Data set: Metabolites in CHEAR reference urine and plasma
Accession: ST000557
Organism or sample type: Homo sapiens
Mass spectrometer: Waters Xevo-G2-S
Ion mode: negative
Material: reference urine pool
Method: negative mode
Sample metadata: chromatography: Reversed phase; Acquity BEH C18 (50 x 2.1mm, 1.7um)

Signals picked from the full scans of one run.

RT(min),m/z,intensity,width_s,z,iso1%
3.02,910.344,4.5e4,4,-,-
3.02,790.431,4.4e4,5,-,-
3.02,856.380,4.4e4,4,-,-
3.02,1026.261,4.3e4,4,1,34
3.02,850.388,4.2e4,5,-,-
3.02,648.530,4.0e4,4,-,-
3.02,800.420,3.9e4,6,-,-
3.02,914.342,3.9e4,4,1,33
3.02,324.763,3.9e4,6,-,-
3.02,674.514,3.9e4,6,1,36
3.02,386.716,3.7e4,6,-,-
3.02,649.528,3.7e4,4,-,-
3.02,384.719,3.7e4,6,-,-
3.02,440.681,3.5e4,6,-,-
3.02,498.639,3.5e4,6,-,-
3.02,682.506,3.4e4,4,-,-
3.02,556.598,3.3e4,6,-,-
3.08,215.033,4.1e4,4,-,-
3.11,238.932,5.0e4,6,-,-
3.11,306.919,3.5e4,6,-,-
3.13,248.961,2.3e5,5,-,-
3.13,316.949,1.6e5,5,-,-
3.13,180.973,6.2e4,5,-,-
3.13,604.873,4.8e4,4,-,-
3.13,536.885,4.5e4,4,-,-
3.13,468.898,4.3e4,4,-,-
3.13,740.849,4.3e4,4,-,-
3.13,672.861,4.2e4,4,-,-
3.15,452.924,1.1e5,5,-,-
3.15,384.936,9.9e4,5,-,-
3.15,520.911,9.8e4,5,-,-
3.15,588.899,9.3e4,4,-,-
3.20,167.021,2.7e6,4,1,6
3.20,357.032,6.8e5,4,-,-
3.20,447.002,1.4e5,5,-,-
3.20,379.014,8.6e4,5,-,-
3.20,400.996,7.6e4,4,-,-
3.20,124.015,4.4e4,4,-,-
3.20,637.013,3.5e4,4,-,-
3.22,181.072,1.5e6,4,1,7
3.22,324.979,1.9e5,5,1,8
3.22,235.009,1.0e5,5,-,-
3.22,256.991,9.6e4,5,1,9
3.22,392.966,7.4e4,4,1,11
3.22,227.077,6.3e4,4,-,-
3.22,460.954,6.0e4,5,-,-
3.22,582.977,5.9e4,4,-,-
3.22,514.989,5.5e4,5,-,-
3.22,650.964,5.0e4,4,-,-
3.22,163.061,3.9e4,4,-,-
3.22,718.953,3.3e4,4,-,-
3.23,528.941,5.1e4,5,-,-
3.23,596.930,4.0e4,4,-,-
3.23,664.917,3.8e4,4,-,-
3.27,248.961,5.4e5,4,1,5
3.27,588.900,4.1e5,4,1,10
3.27,316.949,3.9e5,4,1,6
3.27,520.912,3.7e5,4,1,9
3.27,452.924,3.6e5,4,1,8
3.27,724.876,3.0e5,4,1,13
3.27,656.888,3.0e5,4,-,-
3.27,792.864,2.8e5,4,1,14
3.27,384.937,2.8e5,4,1,7
3.27,860.853,2.1e5,4,-,-
3.27,112.986,1.9e5,5,-,-
3.27,928.840,1.5e5,4,-,-
3.27,180.973,1.4e5,5,1,4
3.27,996.828,1.1e5,3,-,-
3.27,248.054,3.6e4,3,-,-
3.28,179.056,6.4e4,9,-,-
3.30,124.007,2.2e5,4,1,4
3.30,165.040,1.2e5,5,1,6
3.30,260.024,9.4e4,4,-,-
3.30,191.056,7.6e4,5,-,-
3.30,191.995,5.8e4,3,-,-
3.32,263.039,1.2e5,5,1,8
3.32,198.050,7.8e4,4,-,-
3.32,348.103,4.7e4,4,-,-
3.32,399.014,4.5e4,4,-,-
3.32,342.048,3.7e4,4,-,-
3.32,467.002,3.5e4,4,-,-
3.32,331.026,3.5e4,4,-,-
3.32,283.113,3.4e4,3,-,-
3.33,413.092,6.9e4,5,1,14
3.33,130.062,4.3e4,6,-,-
3.35,195.051,2.0e6,6,1,7
3.35,193.035,1.4e5,5,1,7
3.35,129.019,5.8e4,6,-,-
3.35,182.028,4.0e4,3,-,-
3.35,411.076,3.4e4,5,-,-
3.37,308.099,6.1e4,4,-,-
3.37,261.025,5.5e4,7,-,-
3.42,248.961,5.4e4,5,-,-
3.42,280.990,4.0e4,6,-,-
3.42,316.949,3.4e4,4,-,-
3.44,253.093,4.0e4,3,-,-
3.44,299.099,3.4e4,4,-,-
3.44,326.111,3.3e4,4,-,-
3.46,254.922,7.3e4,4,-,-
3.46,322.910,3.4e4,3,-,-
3.46,196.073,3.3e4,5,-,-
3.47,155.046,4.4e5,4,1,8
3.47,186.930,4.2e4,5,-,-
3.47,109.040,3.8e4,4,-,-
3.47,328.869,3.8e4,5,-,-
3.49,260.878,1.0e5,6,-,-
3.51,191.020,2.5e6,8,1,7
3.51,111.009,6.6e5,8,1,5
3.51,96.961,3.8e5,8,-,-
3.51,173.009,1.7e5,8,1,7
3.51,358.854,8.1e4,4,-,-
3.51,129.019,6.6e4,8,-,-
3.51,87.009,5.0e4,8,-,-
3.58,336.884,2.3e5,10,-,-
3.58,216.926,2.1e5,10,-,-
3.58,176.936,1.4e5,6,-,-
3.58,554.820,1.4e5,6,-,-
3.58,434.862,1.2e5,6,-,-
3.58,314.904,1.2e5,5,-,-
3.58,674.779,9.4e4,6,-,-
3.58,652.797,8.7e4,5,-,-
3.58,532.840,7.1e4,5,-,-
3.58,750.775,4.6e4,4,-,-
3.58,412.882,4.5e4,4,-,-
3.58,892.713,4.1e4,6,-,-
3.58,227.104,3.8e4,4,-,-
3.58,914.698,3.8e4,10,-,-
3.59,456.844,2.2e5,10,-,-
3.59,318.876,1.1e5,12,-,-
3.59,78.959,7.3e4,17,-,-
3.59,794.737,5.9e4,6,-,-
3.63,238.905,4.3e4,10,-,-
3.63,380.847,4.2e4,7,-,-
3.63,260.885,3.7e4,6,-,-
3.64,306.897,7.5e4,8,-,-
3.64,328.877,3.8e4,7,-,-
3.66,187.109,3.5e4,3,-,-
3.68,576.804,2.1e5,11,-,-
3.68,598.785,2.0e5,9,-,-
3.68,696.763,1.1e5,11,-,-
3.68,838.702,7.3e4,9,-,-
3.68,816.723,6.5e4,11,-,-
3.68,266.905,6.2e4,9,-,-
3.68,194.945,3.9e4,7,-,-
3.68,707.753,3.8e4,8,-,-
3.68,936.678,3.8e4,11,-,-
3.69,198.918,1.9e5,13,-,-
3.69,96.969,1.6e5,9,-,-
3.69,478.826,1.4e5,8,-,-
3.69,718.744,1.3e5,9,-,-
3.69,358.865,1.0e5,10,-,-
3.69,740.726,8.7e4,8,-,-
3.69,636.783,6.0e4,8,1,9
3.69,426.856,5.5e4,9,-,-
3.69,538.805,5.4e4,8,-,-
3.69,860.684,5.3e4,7,-,-
3.69,658.764,5.2e4,8,-,-
3.69,587.794,4.7e4,9,-,-
3.69,647.774,4.4e4,8,1,22
3.69,527.815,4.2e4,8,-,-
3.69,958.660,4.2e4,9,-,-
3.69,516.825,4.2e4,10,-,-
3.69,778.722,4.2e4,8,-,-
3.69,609.777,4.2e4,8,-,-
3.69,549.797,4.1e4,6,-,-
3.69,284.916,4.0e4,9,-,-
3.69,756.742,3.9e4,9,-,-
3.69,688.754,3.7e4,9,-,-
3.69,669.757,3.7e4,7,-,-
3.69,767.732,3.5e4,7,1,14
3.69,980.642,3.4e4,8,-,-
3.69,898.682,3.3e4,11,-,-
3.71,164.957,5.5e4,9,-,-
3.71,568.796,4.8e4,8,-,-
3.71,396.864,3.5e4,12,-,-
3.73,590.770,3.4e4,10,-,-
3.75,220.891,4.0e4,3,-,-
3.75,240.000,3.4e4,4,-,-
3.77,195.051,9.4e4,4,-,-
3.77,146.046,8.9e4,4,-,-
3.77,265.996,4.7e4,4,-,-
3.78,191.020,9.9e5,5,1,7
3.78,111.009,2.9e5,5,1,6
3.78,267.110,1.4e5,4,-,-
3.78,396.115,9.6e4,4,1,17
3.78,173.009,8.1e4,5,1,8
3.78,267.072,5.5e4,4,-,-
3.80,236.023,5.1e4,5,-,-
3.80,218.907,3.3e4,7,-,-
3.82,409.070,6.5e4,4,-,-
3.87,463.106,1.7e5,4,1,20
3.87,494.083,1.4e5,5,1,17
3.88,396.115,5.9e4,5,-,-
3.88,365.136,5.1e4,4,-,-
3.88,314.899,3.6e4,7,-,-
3.90,176.936,7.9e4,21,-,-
3.90,254.984,3.4e4,21,1,8
3.92,171.006,5.2e4,8,-,-
3.94,480.106,6.4e4,4,-,-
3.95,439.082,1.4e6,4,1,14
